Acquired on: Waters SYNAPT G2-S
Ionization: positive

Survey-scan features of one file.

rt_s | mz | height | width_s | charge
306 | 130.966 | 1.4e3 | 148 | -
306 | 407.164 | 1.4e3 | 23 | -
306 | 117.935 | 7.9e2 | 121 | -
306 | 309.936 | 7.3e2 | 101 | -
306 | 149.060 | 6.0e2 | 28 | -
306 | 150.914 | 4.1e2 | 96 | -
306 | 357.841 | 3.5e2 | 64 | -
306 | 201.887 | 3.0e2 | 56 | -
309 | 229.122 | 2.1e3 | 25 | -
309 | 175.076 | 1.4e3 | 25 | -
309 | 153.023 | 1.3e3 | 33 | -
309 | 218.928 | 1.2e3 | 96 | -
309 | 287.124 | 9.4e2 | 28 | -
309 | 179.069 | 5.2e2 | 33 | -
309 | 263.127 | 4.5e2 | 44 | -
309 | 109.064 | 3.1e2 | 31 | -
309 | 290.858 | 2.8e2 | 60 | -
309 | 301.108 | 2.6e2 | 20 | -
309 | 280.982 | 2.6e2 | 36 | -
309 | 257.967 | 2.4e2 | 41 | -
309 | 223.130 | 2.0e2 | 28 | -
313 | 425.140 | 1.9e3 | 33 | -
313 | 239.058 | 1.7e3 | 23 | -
313 | 533.234 | 1.5e3 | 15 | -
313 | 158.961 | 7.8e2 | 161 | -
313 | 235.028 | 7.7e2 | 23 | -
313 | 245.077 | 7.0e2 | 53 | -
313 | 189.091 | 5.4e2 | 48 | -
313 | 179.917 | 3.6e2 | 79 | -
313 | 224.097 | 3.3e2 | 40 | -
313 | 197.915 | 3.1e2 | 44 | -
317 | 407.128 | 1.5e3 | 12 | -
317 | 431.185 | 1.4e3 | 33 | -
317 | 331.208 | 9.0e2 | 20 | -
317 | 410.151 | 6.4e2 | 20 | -
317 | 142.966 | 6.0e2 | 56 | -
317 | 222.960 | 3.6e2 | 72 | -
321 | 401.178 | 1.5e3 | 28 | -
321 | 250.899 | 1.3e3 | 104 | 1
321 | 209.050 | 1.2e3 | 23 | -
321 | 213.921 | 3.2e2 | 60 | -
321 | 246.893 | 2.8e2 | 41 | -
326 | 192.948 | 1.1e3 | 96 | -
326 | 159.957 | 6.4e2 | 56 | -
326 | 287.917 | 4.4e2 | 72 | -
326 | 156.042 | 3.5e2 | 63 | -
329 | 267.120 | 1.8e3 | 20 | -
329 | 208.944 | 1.8e3 | 101 | -
329 | 214.917 | 1.1e3 | 79 | -
329 | 373.146 | 1.1e3 | 23 | -
329 | 181.933 | 9.0e2 | 100 | -
329 | 305.184 | 7.0e2 | 81 | -
329 | 209.928 | 6.3e2 | 53 | -
329 | 139.007 | 4.1e2 | 56 | -
329 | 196.912 | 4.1e2 | 28 | -
329 | 107.049 | 3.8e2 | 60 | -
334 | 345.185 | 1.2e3 | 32 | -
334 | 247.095 | 1.1e3 | 12 | -
334 | 215.125 | 3.4e2 | 43 | -
337 | 447.125 | 1.2e3 | 25 | -
341 | 455.064 | 1.7e3 | 12 | -
341 | 369.152 | 1.2e3 | 57 | -
346 | 221.079 | 1.9e3 | 29 | -
346 | 363.103 | 1.7e3 | 41 | -
346 | 239.089 | 1.7e3 | 25 | -
346 | 221.116 | 1.6e3 | 24 | -
346 | 253.139 | 1.5e3 | 33 | -
346 | 187.073 | 1.1e3 | 41 | -
346 | 149.060 | 8.6e2 | 17 | -
349 | 165.070 | 2.2e3 | 22 | -
349 | 229.142 | 2.1e3 | 17 | -
349 | 203.106 | 2.1e3 | 25 | -
349 | 561.229 | 2.0e3 | 29 | -
349 | 423.163 | 1.9e3 | 20 | -
349 | 467.186 | 1.8e3 | 41 | -
349 | 196.975 | 1.2e3 | 17 | -
349 | 209.115 | 9.8e2 | 22 | -
349 | 181.101 | 8.3e2 | 17 | -
354 | 461.141 | 1.1e3 | 36 | -
354 | 175.075 | 1.1e3 | 32 | -
354 | 331.180 | 1.0e3 | 28 | -
354 | 383.131 | 7.2e2 | 32 | -
358 | 221.153 | 2.0e3 | 66 | -
358 | 469.167 | 9.1e2 | 29 | -
358 | 236.167 | 7.7e2 | 41 | -
362 | 105.070 | 2.2e3 | 46 | -
362 | 107.086 | 2.1e3 | 58 | -
362 | 427.156 | 1.9e3 | 41 | -
362 | 401.176 | 9.0e2 | 25 | -
366 | 299.199 | 2.0e3 | 86 | -
366 | 161.096 | 2.0e3 | 41 | -
366 | 145.065 | 1.6e3 | 46 | -
366 | 203.070 | 1.6e3 | 54 | -
366 | 217.123 | 1.4e3 | 42 | -
366 | 147.080 | 1.3e3 | 58 | -
366 | 149.132 | 1.3e3 | 74 | -
366 | 159.080 | 9.1e2 | 34 | -
366 | 121.065 | 5.6e2 | 29 | -
369 | 345.168 | 2.1e3 | 16 | -
369 | 219.138 | 1.8e3 | 20 | -
369 | 187.148 | 1.7e3 | 73 | -
369 | 429.172 | 1.3e3 | 32 | -
369 | 235.094 | 1.2e3 | 42 | -
369 | 409.215 | 6.7e2 | 32 | -
369 | 152.986 | 6.4e2 | 61 | -
374 | 251.179 | 2.2e3 | 24 | -
374 | 195.138 | 2.0e3 | 36 | -
374 | 205.158 | 2.0e3 | 41 | -
374 | 177.127 | 1.3e3 | 70 | -
374 | 305.187 | 1.0e3 | 29 | -
374 | 201.091 | 1.0e3 | 37 | -
374 | 459.162 | 5.9e2 | 36 | -
378 | 171.116 | 2.1e3 | 25 | -
378 | 145.101 | 2.0e3 | 86 | -
378 | 137.096 | 1.8e3 | 29 | -
378 | 295.151 | 1.5e3 | 66 | -
378 | 109.101 | 1.3e3 | 83 | -
378 | 189.127 | 1.2e3 | 66 | -
378 | 135.080 | 7.4e2 | 49 | -
378 | 512.252 | 6.9e2 | 32 | -
383 | 349.198 | 1.8e3 | 37 | -
383 | 327.176 | 1.3e3 | 20 | -
383 | 365.193 | 1.1e3 | 51 | -
383 | 331.189 | 9.3e2 | 29 | -
383 | 163.112 | 8.5e2 | 61 | -
383 | 401.210 | 8.1e2 | 46 | -
386 | 307.152 | 1.9e3 | 17 | -
386 | 180.101 | 1.7e3 | 61 | -
386 | 247.169 | 1.7e3 | 42 | -
386 | 205.122 | 1.7e3 | 61 | -
386 | 317.136 | 1.7e3 | 37 | -
386 | 381.189 | 1.5e3 | 37 | -
386 | 309.166 | 1.3e3 | 58 | -
386 | 305.173 | 1.2e3 | 46 | -
386 | 214.986 | 1.1e3 | 57 | -
386 | 233.080 | 9.5e2 | 50 | -
386 | 173.096 | 8.5e2 | 42 | -
386 | 187.112 | 6.6e2 | 66 | -
386 | 195.088 | 6.4e2 | 86 | -
391 | 316.156 | 2.1e3 | 25 | -
391 | 263.162 | 2.1e3 | 46 | -
391 | 277.216 | 2.0e3 | 20 | -
391 | 293.172 | 1.9e3 | 29 | -
391 | 427.194 | 1.5e3 | 46 | -
391 | 551.241 | 1.4e3 | 25 | -
391 | 177.164 | 1.0e3 | 54 | -
391 | 351.178 | 9.9e2 | 66 | -
391 | 333.204 | 9.0e2 | 29 | -
395 | 511.249 | 1.9e3 | 29 | -
395 | 191.106 | 1.8e3 | 41 | -
395 | 249.147 | 1.6e3 | 46 | -
395 | 249.185 | 1.1e3 | 54 | -
395 | 339.176 | 1.0e3 | 29 | -
395 | 429.207 | 9.0e2 | 20 | -
398 | 475.187 | 1.2e3 | 54 | -
398 | 203.179 | 1.1e3 | 17 | -
398 | 467.220 | 7.1e2 | 34 | -
398 | 315.194 | 6.9e2 | 54 | -
403 | 443.188 | 2.3e3 | 46 | -
403 | 275.161 | 1.9e3 | 17 | -
403 | 467.188 | 1.9e3 | 17 | -
403 | 267.157 | 1.9e3 | 24 | -
403 | 173.132 | 1.7e3 | 25 | -
403 | 261.184 | 1.6e3 | 13 | -
403 | 175.112 | 1.6e3 | 24 | -
403 | 463.192 | 1.5e3 | 41 | -
403 | 301.214 | 1.4e3 | 29 | -
403 | 235.169 | 1.3e3 | 61 | -
403 | 395.205 | 1.3e3 | 22 | -
403 | 303.157 | 1.2e3 | 58 | -
403 | 377.228 | 1.0e3 | 32 | -
403 | 521.269 | 9.9e2 | 25 | -
403 | 414.267 | 9.9e2 | 74 | -
403 | 277.178 | 9.1e2 | 49 | -
403 | 273.184 | 8.9e2 | 49 | -
403 | 395.242 | 7.4e2 | 46 | -
403 | 165.127 | 6.4e2 | 22 | -
407 | 119.086 | 2.0e3 | 70 | -
407 | 203.143 | 2.0e3 | 54 | -
407 | 281.226 | 1.9e3 | 34 | -
407 | 495.219 | 1.7e3 | 37 | -
407 | 359.181 | 1.6e3 | 20 | -
407 | 393.222 | 1.6e3 | 22 | -
407 | 419.238 | 1.4e3 | 17 | -
407 | 179.143 | 1.1e3 | 41 | -
407 | 137.132 | 9.5e2 | 41 | -
407 | 537.263 | 8.6e2 | 54 | -
407 | 141.018 | 7.9e2 | 34 | -
412 | 265.178 | 2.2e3 | 37 | -
412 | 651.369 | 2.0e3 | 29 | -
412 | 175.148 | 1.8e3 | 32 | -
412 | 189.163 | 1.6e3 | 32 | -
412 | 425.213 | 1.2e3 | 32 | -
412 | 391.208 | 8.4e2 | 61 | -
412 | 309.204 | 6.3e2 | 42 | -
415 | 469.202 | 9.7e2 | 29 | -
415 | 493.203 | 8.1e2 | 25 | -
415 | 343.187 | 4.3e2 | 28 | -
420 | 479.223 | 2.0e3 | 20 | -
420 | 215.179 | 1.1e3 | 45 | -
420 | 457.239 | 4.4e2 | 25 | -
424 | 325.161 | 2.0e3 | 20 | -
424 | 517.218 | 9.2e2 | 37 | -
424 | 483.250 | 8.5e2 | 24 | -
424 | 308.206 | 7.6e2 | 20 | -
424 | 417.149 | 7.0e2 | 20 | -
427 | 343.266 | 1.7e3 | 15 | -
427 | 259.093 | 8.0e2 | 20 | -
427 | 303.231 | 6.8e2 | 20 | -
427 | 467.224 | 6.0e2 | 24 | -
427 | 493.238 | 5.1e2 | 24 | -
432 | 469.240 | 1.2e3 | 42 | -
432 | 279.232 | 9.5e2 | 28 | -
432 | 333.204 | 3.5e2 | 25 | -
435 | 505.272 | 3.7e2 | 32 | -
435 | 361.196 | 3.2e2 | 32 | -
435 | 287.200 | 2.5e2 | 23 | -
440 | 281.184 | 7.9e2 | 20 | -
440 | 495.252 | 7.1e2 | 23 | -
440 | 471.251 | 4.8e2 | 36 | -
440 | 505.236 | 3.5e2 | 21 | -
444 | 429.242 | 3.9e2 | 68 | -
444 | 140.995 | 3.9e2 | 36 | -
444 | 537.269 | 3.8e2 | 35 | -
444 | 207.111 | 3.7e2 | 41 | -
448 | 231.138 | 2.3e3 | 32 | -
448 | 100.957 | 1.7e3 | 146 | -
448 | 237.147 | 1.4e3 | 12 | -
448 | 405.222 | 1.2e3 | 23 | -
448 | 141.983 | 1.1e3 | 165 | -
448 | 149.024 | 8.6e2 | 28 | -
452 | 449.250 | 1.6e3 | 12 | 1
452 | 537.301 | 1.2e3 | 20 | -
452 | 275.161 | 5.6e2 | 45 | -
452 | 421.186 | 4.2e2 | 20 | -
452 | 112.967 | 3.5e2 | 64 | -
452 | 303.153 | 2.1e2 | 28 | -
452 | 123.041 | 2.0e2 | 56 | -
455 | 115.964 | 1.4e3 | 158 | -
455 | 194.117 | 9.6e2 | 178 | -
455 | 493.277 | 8.0e2 | 25 | -
455 | 135.044 | 6.8e2 | 33 | -
455 | 346.309 | 3.6e2 | 28 | -
460 | 323.181 | 1.3e3 | 33 | -
460 | 317.135 | 1.1e3 | 13 | -
460 | 300.327 | 8.1e2 | 28 | -
460 | 117.960 | 8.0e2 | 101 | -
463 | 421.219 | 1.9e3 | 28 | -
463 | 293.171 | 9.3e2 | 28 | -
463 | 311.126 | 4.7e2 | 20 | -
463 | 479.184 | 2.9e2 | 35 | -
468 | 385.177 | 2.3e3 | 36 | 1
468 | 259.166 | 9.4e2 | 16 | -
468 | 420.187 | 4.1e2 | 31 | -
468 | 295.188 | 3.4e2 | 64 | -
468 | 133.974 | 3.3e2 | 69 | -
468 | 349.179 | 2.6e2 | 41 | -
468 | 191.103 | 2.6e2 | 20 | -
472 | 239.162 | 2.1e3 | 16 | -
472 | 336.250 | 7.4e2 | 13 | -
472 | 409.215 | 3.9e2 | 40 | -
472 | 251.164 | 3.7e2 | 56 | -
472 | 193.121 | 2.5e2 | 28 | -
472 | 437.343 | 1.8e2 | 25 | -
476 | 285.203 | 2.1e3 | 15 | -
476 | 337.234 | 9.0e2 | 16 | -
476 | 261.130 | 5.6e2 | 112 | -
476 | 466.297 | 4.3e2 | 31 | -
476 | 101.965 | 2.4e2 | 40 | -
480 | 374.342 | 1.4e3 | 15 | -
480 | 149.059 | 1.3e3 | 15 | -
480 | 237.146 | 7.3e2 | 16 | -
480 | 268.299 | 4.8e2 | 25 | -
480 | 245.150 | 4.5e2 | 28 | -
480 | 510.261 | 3.9e2 | 16 | -
480 | 126.959 | 3.7e2 | 64 | -
480 | 143.959 | 3.0e2 | 97 | -
480 | 128.957 | 2.1e2 | 28 | -
483 | 351.213 | 1.2e3 | 31 | -
483 | 436.343 | 8.7e2 | 31 | -
483 | 124.964 | 8.6e2 | 116 | -
483 | 488.279 | 4.0e2 | 31 | -
483 | 245.152 | 3.9e2 | 40 | -
483 | 143.980 | 2.3e2 | 68 | -
483 | 630.207 | 1.8e2 | 20 | -
488 | 354.284 | 7.1e2 | 20 | -
488 | 271.188 | 6.2e2 | 56 | -
488 | 220.935 | 2.9e2 | 77 | -
488 | 231.119 | 2.1e2 | 44 | -
491 | 325.198 | 1.1e3 | 25 | -
491 | 339.251 | 7.5e2 | 25 | -
491 | 100.510 | 5.4e2 | 21 | -
491 | 174.089 | 3.5e2 | 56 | -
491 | 166.099 | 2.3e2 | 48 | -
491 | 339.178 | 2.2e2 | 20 | -
491 | 297.240 | 1.6e2 | 28 | -
496 | 321.203 | 9.8e2 | 20 | -
496 | 249.184 | 8.5e2 | 31 | -
496 | 181.071 | 3.4e2 | 76 | -
496 | 315.178 | 3.4e2 | 35 | -
496 | 337.177 | 3.2e2 | 28 | -
496 | 305.208 | 2.9e2 | 79 | -
496 | 144.081 | 1.7e2 | 28 | -
500 | 249.182 | 1.3e3 | 40 | -
500 | 311.126 | 3.9e2 | 20 | -
500 | 165.991 | 3.6e2 | 96 | -
500 | 251.125 | 2.5e2 | 31 | -
500 | 252.874 | 2.3e2 | 31 | -
504 | 287.197 | 2.0e3 | 12 | -
504 | 235.169 | 1.9e3 | 15 | -
504 | 293.208 | 6.3e2 | 76 | -
504 | 138.055 | 2.9e2 | 25 | -
504 | 107.086 | 2.1e2 | 33 | -
504 | 189.163 | 1.6e2 | 25 | -
508 | 263.198 | 1.5e3 | 25 | -
508 | 365.227 | 4.1e2 | 32 | -
508 | 126.960 | 3.7e2 | 73 | -
508 | 329.203 | 2.9e2 | 36 | -
508 | 308.207 | 1.7e2 | 56 | -
511 | 282.278 | 1.4e3 | 16 | -
511 | 178.123 | 2.0e2 | 36 | -
516 | 395.239 | 1.3e3 | 16 | -
516 | 133.064 | 9.9e2 | 141 | -
519 | 517.333 | 1.3e3 | 16 | -
519 | 561.359 | 1.0e3 | 16 | -
519 | 399.248 | 5.2e2 | 28 | -
519 | 322.866 | 4.5e2 | 89 | -
524 | 277.213 | 2.0e3 | 20 | 1
524 | 507.291 | 1.6e3 | 12 | -
524 | 397.324 | 2.6e2 | 21 | -
524 | 275.198 | 2.3e2 | 28 | -
532 | 349.234 | 1.3e3 | 15 | -
532 | 577.519 | 6.4e2 | 32 | -
532 | 319.223 | 5.8e2 | 73 | -
532 | 119.089 | 2.7e2 | 61 | -
532 | 301.164 | 2.4e2 | 32 | -
536 | 810.555 | 1.7e3 | 12 | -
536 | 550.428 | 1.1e3 | 36 | -
536 | 226.159 | 7.9e2 | 53 | -
536 | 551.432 | 7.2e2 | 20 | -
536 | 220.111 | 6.3e2 | 136 | -
536 | 300.885 | 5.7e2 | 68 | -
536 | 320.863 | 5.4e2 | 116 | -
536 | 227.201 | 4.3e2 | 32 | -
539 | 291.229 | 1.7e3 | 20 | -
539 | 321.240 | 1.2e3 | 28 | -
539 | 751.515 | 8.5e2 | 28 | -
539 | 261.147 | 6.6e2 | 20 | -
539 | 329.191 | 4.3e2 | 65 | -
539 | 290.075 | 4.0e2 | 53 | -
539 | 185.889 | 3.8e2 | 84 | -
539 | 692.829 | 3.2e2 | 69 | -
544 | 343.221 | 8.1e2 | 23 | -
544 | 551.500 | 5.3e2 | 25 | -
544 | 634.873 | 5.3e2 | 76 | -
544 | 269.209 | 3.8e2 | 79 | -
544 | 278.904 | 3.4e2 | 71 | -
544 | 310.834 | 2.7e2 | 45 | -
548 | 363.249 | 2.2e3 | 25 | -
548 | 577.515 | 1.4e3 | 28 | 1
548 | 311.218 | 1.0e3 | 20 | -
548 | 315.228 | 6.5e2 | 17 | -
548 | 236.164 | 6.0e2 | 25 | -
548 | 603.526 | 5.8e2 | 28 | -
548 | 242.847 | 4.4e2 | 116 | -
548 | 200.863 | 4.3e2 | 71 | -
548 | 177.113 | 4.2e2 | 53 | -
548 | 222.906 | 3.3e2 | 28 | -
548 | 456.836 | 2.8e2 | 68 | -
548 | 592.809 | 2.3e2 | 56 | -
552 | 489.319 | 1.4e3 | 13 | -
552 | 305.245 | 1.3e3 | 28 | -
552 | 307.224 | 9.7e2 | 20 | -
552 | 721.502 | 9.5e2 | 16 | -
552 | 702.863 | 3.6e2 | 76 | -
552 | 838.834 | 3.4e2 | 40 | -
552 | 388.849 | 3.4e2 | 68 | -
552 | 164.930 | 3.3e2 | 32 | -
552 | 524.825 | 2.9e2 | 48 | -
556 | 633.452 | 1.1e3 | 16 | -
556 | 603.533 | 9.6e2 | 32 | 1
556 | 252.876 | 9.5e2 | 72 | -
556 | 795.539 | 9.2e2 | 32 | -
556 | 239.089 | 9.0e2 | 116 | -
556 | 399.212 | 9.0e2 | 36 | -
556 | 174.082 | 8.7e2 | 253 | -
556 | 409.264 | 7.0e2 | 20 | -
556 | 193.132 | 5.9e2 | 20 | -
556 | 224.029 | 5.4e2 | 65 | -
556 | 605.418 | 5.2e2 | 23 | -
556 | 498.899 | 4.4e2 | 128 | -
556 | 622.467 | 4.0e2 | 15 | -
556 | 409.289 | 3.9e2 | 25 | -
556 | 446.884 | 3.6e2 | 48 | -
556 | 195.087 | 3.6e2 | 25 | -
556 | 541.343 | 3.5e2 | 36 | -
556 | 104.070 | 3.1e2 | 156 | -
556 | 283.261 | 2.7e2 | 25 | -
556 | 346.790 | 2.6e2 | 51 | -
556 | 175.034 | 2.3e2 | 105 | -
